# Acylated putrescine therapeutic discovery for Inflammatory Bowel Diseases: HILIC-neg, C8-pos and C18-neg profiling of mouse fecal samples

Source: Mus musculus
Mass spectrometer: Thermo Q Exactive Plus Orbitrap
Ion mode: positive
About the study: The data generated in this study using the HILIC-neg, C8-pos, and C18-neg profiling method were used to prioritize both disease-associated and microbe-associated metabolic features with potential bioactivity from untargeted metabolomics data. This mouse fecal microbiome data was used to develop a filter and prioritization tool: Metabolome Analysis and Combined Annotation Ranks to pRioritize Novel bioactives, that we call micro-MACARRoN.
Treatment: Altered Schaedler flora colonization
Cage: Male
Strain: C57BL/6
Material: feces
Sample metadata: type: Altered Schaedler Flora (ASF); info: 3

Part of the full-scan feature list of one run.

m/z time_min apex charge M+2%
739.030 5.74 3.6e5 - -
716.513 5.75 3.2e5 - -
566.396 5.75 2.4e5 - -
538.387 5.75 1.2e6 - -
425.304 5.76 5.3e5 - -
353.245 5.76 3.4e5 1 -
591.459 5.76 2.9e5 1 -
539.390 5.77 4.3e5 - -
569.478 5.77 5.5e5 - -
403.213 5.78 3.4e5 - -
694.502 5.78 3.1e5 - -
576.395 5.78 2.3e5 - -
351.227 5.78 5.7e5 1 -
379.262 5.78 3.8e5 1 -
329.245 5.78 3.6e5 1 -
353.236 5.78 3.5e5 1 -
395.214 5.78 3.2e5 1 -
693.435 5.78 2.9e5 1 -
389.197 5.78 8.6e5 1 -
381.231 5.78 8.6e5 1 -
305.245 5.78 5.1e5 1 -
367.216 5.78 3.8e5 1 -
929.686 5.78 3.1e5 - -
496.340 5.78 3.1e5 1 -
508.376 5.79 1.1e6 1 -
609.483 5.79 6.5e5 1 -
374.307 5.79 4.5e5 1 -
631.465 5.79 3.2e5 1 -
380.247 5.79 3.2e5 - -
719.560 5.80 4.9e5 1 -
597.079 5.80 3.8e5 - -
363.286 5.80 3.3e5 - -
930.688 5.80 2.4e5 1 -
421.309 5.80 6.7e5 1 -
685.535 5.80 6.4e5 1 -
406.297 5.80 6.2e5 - -
339.220 5.80 2.7e5 - -
430.331 5.81 1.3e6 1 -
711.574 5.81 1.1e6 1 12
488.311 5.81 6.8e5 - -
513.302 5.81 4.2e5 - -
300.289 5.81 3.1e5 - -
765.602 5.81 1.3e6 1 13
679.518 5.81 1.3e6 1 -
510.392 5.81 8.2e5 1 -
782.666 5.81 5.3e5 - -
983.756 5.81 3.4e5 1 -
779.618 5.81 2.7e5 - -
567.082 5.81 2.6e5 - -
385.311 5.82 1.0e6 - -
450.287 5.82 3.3e5 - -
304.284 5.82 3.2e5 - -
750.600 5.82 4.2e5 - -
642.602 5.82 4.0e5 - -
1038.831 5.83 6.1e5 - -
447.346 5.83 6.0e5 - -
739.537 5.83 4.3e5 - -
764.569 5.83 4.2e5 - -
392.364 5.84 4.0e5 - -
399.327 5.84 3.7e5 - -
511.256 5.84 3.6e5 - -
398.274 5.84 1.4e6 - -
1037.827 5.84 1.0e6 - -
392.288 5.85 4.8e5 - -
768.578 5.85 1.1e6 - -
668.618 5.85 5.0e5 - -
317.305 5.86 4.4e5 - -
771.581 5.86 5.2e5 - -
708.603 5.86 6.9e5 - -
741.091 5.87 8.2e5 - -
815.592 5.88 1.1e6 - -
818.566 5.88 8.9e5 1 -
738.102 5.88 6.7e5 - -
791.546 5.88 4.4e5 - -
745.646 5.89 1.1e6 - -
441.338 5.89 6.7e5 - -
457.283 5.90 1.3e6 - -
725.610 5.90 5.7e5 - -
368.425 5.92 1.0e6 - -
399.328 5.92 6.9e5 - -
616.114 5.92 4.0e5 3 -
404.344 5.92 2.8e5 - -
363.253 5.92 6.2e5 - -
782.666 5.92 6.0e5 - -
381.265 5.92 4.5e5 - -
579.243 5.92 4.0e5 - -
665.500 5.92 3.7e5 2 -
239.237 5.92 2.8e5 - -
741.516 5.93 5.6e5 - -
517.711 5.93 3.4e5 - -
386.316 5.93 3.1e5 - -
756.652 5.93 1.2e6 1 -
399.269 5.93 3.3e5 - -
512.259 5.93 3.1e5 - -
547.062 5.93 2.9e5 - -
601.439 5.93 2.8e5 - -
508.347 5.94 7.4e5 - -
767.549 5.94 3.9e5 - -
755.655 5.94 3.8e5 - -
593.259 5.94 3.4e5 - -
449.285 5.94 1.4e6 - -
765.602 5.95 9.7e5 1 -
511.256 5.95 8.5e5 - -
513.303 5.95 4.7e5 - -
745.536 5.95 4.1e5 2 -
421.309 5.95 3.6e5 - -
764.606 5.95 3.0e5 - -
407.293 5.95 1.2e6 1 -
425.304 5.95 6.7e5 - -
330.337 5.95 4.1e5 - -
525.271 5.95 3.8e5 - -
406.297 5.95 3.8e5 - -
785.669 5.95 3.0e5 - -
586.763 5.95 2.6e5 - -
430.369 5.96 3.3e5 - -
616.427 5.96 3.2e5 - -
450.394 5.97 3.0e5 - -
381.330 5.97 2.5e5 - -
594.413 5.97 4.1e5 1 -
711.575 5.98 8.1e5 - -
464.410 5.98 3.1e5 1 -
572.088 5.98 3.0e5 - -
601.104 5.98 2.9e5 - -
432.359 5.98 2.5e5 - -
712.578 5.99 4.4e5 - -
595.383 5.99 9.1e5 - -
455.350 5.99 7.6e5 1 -
664.585 6.00 2.8e5 1 -
586.430 6.00 2.3e5 1 -
288.922 6.01 2.7e5 - -
616.092 6.02 3.1e5 1 -
610.436 6.02 3.1e5 3 -
408.309 6.03 9.2e5 - -
631.103 6.03 2.5e5 - -
351.289 6.03 3.5e5 1 -
625.110 6.03 2.9e5 - -
595.760 6.04 3.8e5 3 -
626.349 6.04 2.4e5 1 -
771.575 6.04 9.6e5 1 16
449.338 6.04 7.5e5 1 -
279.159 6.04 5.4e5 1 -
581.419 6.04 4.0e5 - -
626.463 6.04 3.4e5 - -
433.368 6.04 2.5e5 - -
409.312 6.04 2.5e5 - -
429.241 6.05 4.0e5 1 -
596.429 6.05 2.6e5 - -
367.368 6.06 6.7e5 1 -
425.305 6.07 4.9e5 1 -
566.409 6.07 4.2e5 3 -
319.300 6.07 4.0e5 1 -
581.085 6.07 4.3e5 - -
581.753 6.07 2.3e5 - -
552.068 6.08 2.9e5 - -
537.393 6.08 2.6e5 - -
650.139 6.08 2.3e5 - -
551.734 6.10 3.2e5 - -
510.356 6.10 2.5e5 1 -
486.431 6.11 4.7e5 1 -
694.521 6.11 4.6e5 1 -
570.400 6.11 3.7e5 - -
537.059 6.11 2.9e5 - -
566.349 6.11 2.7e5 - -
635.128 6.11 2.6e5 3 -
649.803 6.11 2.5e5 1 -
511.283 6.12 7.5e5 1 -
350.306 6.12 6.5e5 1 -
436.340 6.14 3.8e5 - -
402.358 6.14 3.2e5 1 -
578.442 6.14 2.9e5 1 -
393.298 6.14 6.9e5 1 -
256.227 6.14 4.7e5 1 -
583.397 6.14 3.8e5 1 -
695.023 6.14 3.7e5 - -
620.787 6.14 2.5e5 3 -
480.345 6.14 2.3e5 1 -
388.342 6.15 3.3e5 1 -
606.111 6.15 3.0e5 - -
682.448 6.16 3.0e5 - -
446.376 6.16 9.0e5 - -
591.101 6.16 2.6e5 - -
485.340 6.17 9.6e5 1 -
445.368 6.17 3.4e5 - -
620.452 6.17 3.3e5 - -
464.410 6.17 6.9e5 1 -
605.777 6.17 2.7e5 - -
324.326 6.18 5.8e5 1 -
591.435 6.18 2.5e5 - -
644.458 6.19 2.4e5 - -
484.473 6.19 4.6e5 1 -
321.279 6.19 2.9e5 1 -
578.419 6.19 2.8e5 1 -
373.332 6.20 5.6e5 1 -
296.220 6.20 7.6e5 - -
441.337 6.20 5.2e5 1 -
472.379 6.20 3.9e5 1 -
395.314 6.21 1.4e6 1 3
629.783 6.21 3.5e5 3 -
644.793 6.21 2.6e5 3 -
415.357 6.21 1.1e6 1 -
437.339 6.22 5.8e5 1 -
252.046 6.22 2.3e5 - -
600.432 6.23 3.9e5 - -
601.101 6.23 2.3e5 - -
447.383 6.23 5.6e5 1 -
395.368 6.23 4.6e5 1 -
615.107 6.23 4.0e5 - -
600.766 6.24 3.9e5 - -
425.305 6.24 2.6e5 1 -
449.154 6.24 5.4e5 - -
615.442 6.24 3.7e5 - -
238.067 6.26 4.4e5 - -
585.757 6.26 3.3e5 3 -
571.416 6.26 3.0e5 - -
629.403 6.27 3.1e5 1 -
278.246 6.27 4.2e5 1 -
399.362 6.27 4.1e5 - -
331.262 6.27 3.3e5 - -
571.081 6.27 3.0e5 - -
669.486 6.27 2.3e5 3 -
266.173 6.28 1.0e6 1 -
417.373 6.28 9.3e5 1 -
439.355 6.28 7.7e5 1 -
436.340 6.28 3.0e5 - -
556.406 6.28 2.8e5 - -
402.338 6.28 3.4e5 1 -
434.400 6.28 2.9e5 1 -
459.201 6.28 2.8e5 1 -
326.305 6.29 1.4e6 1 -
329.243 6.29 1.4e6 1 -
306.277 6.29 1.0e6 1 -
285.298 6.29 1.0e6 - -
323.226 6.29 9.7e5 1 6
607.498 6.29 9.6e5 1 8
391.213 6.29 9.2e5 1 -
256.227 6.29 9.0e5 1 -
629.480 6.29 6.5e5 1 -
425.378 6.29 6.5e5 1 -
383.247 6.29 6.4e5 1 -
407.294 6.29 3.9e5 1 -
369.231 6.29 3.2e5 1 -
405.229 6.29 3.2e5 1 -
669.151 6.29 2.6e5 1 -
355.252 6.29 4.3e5 - -
263.237 6.29 3.4e5 1 -
597.450 6.29 3.1e5 1 -
432.384 6.29 3.0e5 2 -
556.740 6.29 2.8e5 - -
272.222 6.29 2.7e5 - -
697.467 6.29 2.5e5 - -
654.810 6.30 2.7e5 3 -
352.321 6.31 4.8e5 - -
639.800 6.31 3.5e5 3 -
337.308 6.32 1.3e6 1 -
444.383 6.32 5.4e5 1 -
654.475 6.32 3.2e5 - -
343.321 6.33 6.1e5 1 -
723.542 6.33 5.4e5 2 -
625.125 6.33 3.1e5 1 -
376.379 6.35 6.9e5 1 -
711.648 6.35 4.9e5 1 -
610.448 6.35 2.7e5 1 -
580.401 6.36 9.3e5 1 12
383.292 6.36 5.3e5 1 -
625.458 6.36 3.6e5 - -
725.627 6.36 2.5e5 1 -
383.367 6.36 1.2e6 1 5
649.130 6.36 3.3e5 - -
663.806 6.36 2.6e5 3 -
465.371 6.37 3.3e5 - -
632.395 6.37 3.1e5 - -
610.783 6.38 2.8e5 - -
581.097 6.38 2.4e5 - -
334.308 6.38 7.6e5 1 -
411.362 6.38 2.4e5 1 -
595.773 6.39 3.1e5 3 -
581.432 6.39 2.5e5 - -
649.464 6.40 3.0e5 3 -
252.046 6.40 2.6e5 - -
488.447 6.40 1.4e6 1 8
634.454 6.40 4.4e5 1 -
415.357 6.40 3.6e5 - -
566.422 6.41 3.5e5 3 -
634.789 6.42 3.9e5 3 -
619.779 6.43 3.7e5 3 -
585.432 6.43 3.7e5 - -
703.508 6.43 3.0e5 - -
586.436 6.43 2.4e5 - -
319.311 6.43 2.4e5 1 -
810.496 6.43 5.4e5 1 16
613.387 6.44 4.6e5 1 -
688.498 6.44 3.3e5 3 -
590.763 6.44 3.1e5 - -
467.329 6.44 2.8e5 1 -
599.420 6.45 6.0e5 - -
664.437 6.45 4.3e5 1 -
349.242 6.45 3.1e5 1 -
536.408 6.45 3.0e5 - -
417.229 6.45 2.8e5 - -
605.104 6.46 3.0e5 3 -
654.546 6.46 2.3e5 1 -
934.747 6.46 8.9e5 1 25
674.157 6.46 4.0e5 - -
703.173 6.46 3.2e5 - -
615.120 6.46 2.7e5 - -
718.632 6.47 5.5e5 - -
474.431 6.47 2.9e5 1 -
561.413 6.47 2.4e5 - -
788.690 6.47 1.2e6 1 18
393.334 6.48 6.8e5 1 -
659.481 6.48 5.7e5 3 -
576.088 6.48 3.4e5 - -
591.097 6.48 3.1e5 - -
605.773 6.48 2.4e5 - -
411.431 6.48 4.1e5 - -
766.707 6.48 3.6e5 1 -
507.720 6.48 2.8e5 - -
371.352 6.48 2.6e5 - -
673.822 6.48 5.3e5 - -
590.428 6.48 5.3e5 - -
571.429 6.48 4.4e5 - -
538.424 6.48 4.3e5 - -
388.378 6.48 3.9e5 - -
355.368 6.48 3.0e5 - -
447.403 6.48 3.0e5 - -
436.310 6.48 2.7e5 - -
690.601 6.49 3.8e5 - -
422.294 6.49 3.6e5 - -
797.090 6.49 3.4e5 - -
645.139 6.49 3.2e5 - -
296.295 6.49 2.9e5 - -
723.601 6.49 1.1e6 1 17
621.630 6.49 7.6e5 1 -
732.661 6.49 3.4e5 1 -
490.282 6.49 2.3e5 - -
496.377 6.50 1.1e6 1 -
561.078 6.50 3.3e5 - -
774.576 6.50 3.1e5 2 -
383.400 6.50 3.1e5 - -
226.217 6.50 3.0e5 - -
436.415 6.50 2.8e5 - -
752.563 6.50 1.0e6 1 -
593.599 6.50 3.7e5 1 -
437.447 6.50 3.3e5 - -
254.248 6.50 3.1e5 - -
719.636 6.50 2.9e5 - -
398.374 6.50 2.8e5 - -
522.395 6.50 2.5e5 - -
644.470 6.51 6.0e5 3 -
303.304 6.51 5.9e5 - -
629.795 6.51 5.7e5 3 -
575.753 6.51 4.2e5 - -
282.279 6.51 3.4e5 - -
674.491 6.51 3.2e5 - -
240.232 6.51 2.8e5 - -
528.130 6.51 2.3e5 - -
446.400 6.51 8.4e5 - -
759.672 6.51 5.6e5 1 -
766.880 6.51 3.3e5 - -
557.457 6.51 2.8e5 - -
508.055 6.51 2.3e5 - -
425.378 6.52 3.6e5 - -
268.263 6.52 3.3e5 - -
659.146 6.52 5.7e5 - -
683.153 6.52 4.5e5 2 -
668.477 6.52 3.8e5 1 -
397.399 6.52 3.4e5 - -
669.146 6.52 2.7e5 - -
645.473 6.52 2.4e5 - -
724.683 6.52 7.4e5 1 -
753.065 6.52 6.3e5 - -
683.487 6.52 2.8e5 - -
370.340 6.53 1.3e6 1 -
625.453 6.53 8.3e5 - -
427.357 6.53 5.5e5 - -
432.392 6.53 4.3e5 - -
443.389 6.53 3.4e5 - -
698.163 6.53 3.1e5 3 -
634.802 6.53 2.7e5 - -
477.316 6.53 2.6e5 - -
413.378 6.53 6.3e5 1 -
471.299 6.53 3.2e5 1 -
737.194 6.53 2.9e5 - -
507.720 6.53 2.7e5 - -
460.415 6.53 2.3e5 - -
615.788 6.54 2.7e5 3 -
431.389 6.54 1.3e6 - -
295.300 6.54 6.4e5 1 -
448.415 6.54 5.0e5 1 -
568.662 6.54 3.7e5 - -
639.796 6.54 2.9e5 - -
683.822 6.54 2.4e5 - -
418.389 6.55 1.2e6 1 -
766.545 6.55 2.5e5 - -
425.303 6.55 1.2e6 1 -
712.414 6.55 2.6e5 1 -
557.656 6.55 2.5e5 - -
751.871 6.55 2.4e5 - -
444.385 6.56 5.0e5 - -
615.120 6.56 4.5e5 3 -
